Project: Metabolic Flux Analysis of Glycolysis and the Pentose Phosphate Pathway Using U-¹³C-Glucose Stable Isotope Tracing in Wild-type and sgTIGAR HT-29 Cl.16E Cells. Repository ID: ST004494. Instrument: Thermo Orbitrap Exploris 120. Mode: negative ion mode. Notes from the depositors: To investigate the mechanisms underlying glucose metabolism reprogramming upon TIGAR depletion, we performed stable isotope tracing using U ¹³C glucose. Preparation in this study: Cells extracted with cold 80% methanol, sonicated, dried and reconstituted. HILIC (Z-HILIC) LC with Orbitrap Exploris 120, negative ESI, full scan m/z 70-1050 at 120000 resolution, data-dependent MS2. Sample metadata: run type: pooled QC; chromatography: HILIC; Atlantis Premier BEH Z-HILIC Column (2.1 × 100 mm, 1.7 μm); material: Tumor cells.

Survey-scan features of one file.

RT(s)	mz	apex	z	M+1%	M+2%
217	177.903	7.3e4	-	-	-
217	196.903	5.4e4	-	-	-
217	179.856	5.4e4	-	-	-
217	218.869	5.1e4	-	-	-
217	192.911	4.9e4	-	-	-
217	342.996	4.8e4	-	-	-
217	343.051	4.4e4	-	-	-
217	173.093	3.8e4	-	-	-
217	200.057	3.4e4	-	-	-
217	262.061	3.3e4	-	-	-
217	377.085	3.0e4	-	-	-
217	216.854	2.8e4	-	-	-
217	184.062	2.5e4	-	-	-
217	224.873	2.4e4	-	-	-
217	174.861	2.4e5	-	-	-
217	340.911	2.2e5	-	-	-
217	169.831	2.2e5	-	-	-
217	272.795	2.1e5	-	-	-
217	339.913	2.0e5	-	-	-
217	257.819	1.9e5	1	11	37
217	201.125	1.8e5	-	-	-
217	200.806	1.7e5	-	-	-
217	336.914	1.7e5	-	-	-
217	341.912	1.6e5	-	-	-
217	203.087	1.6e5	-	-	-
217	182.862	1.6e5	-	-	-
217	230.801	1.6e5	-	-	-
217	342.083	1.5e5	-	-	-
217	344.913	1.4e5	-	-	-
217	152.937	1.4e5	1	10	73
217	338.911	1.4e5	-	-	-
217	198.809	1.3e5	-	-	-
217	154.881	1.2e5	-	-	-
217	231.803	1.1e5	-	-	-
217	234.802	1.1e5	-	-	-
217	160.936	1.1e5	-	-	-
217	229.135	1.0e5	-	-	-
217	202.803	8.2e4	-	-	-
217	242.960	7.9e4	-	-	-
217	303.921	7.7e4	-	-	-
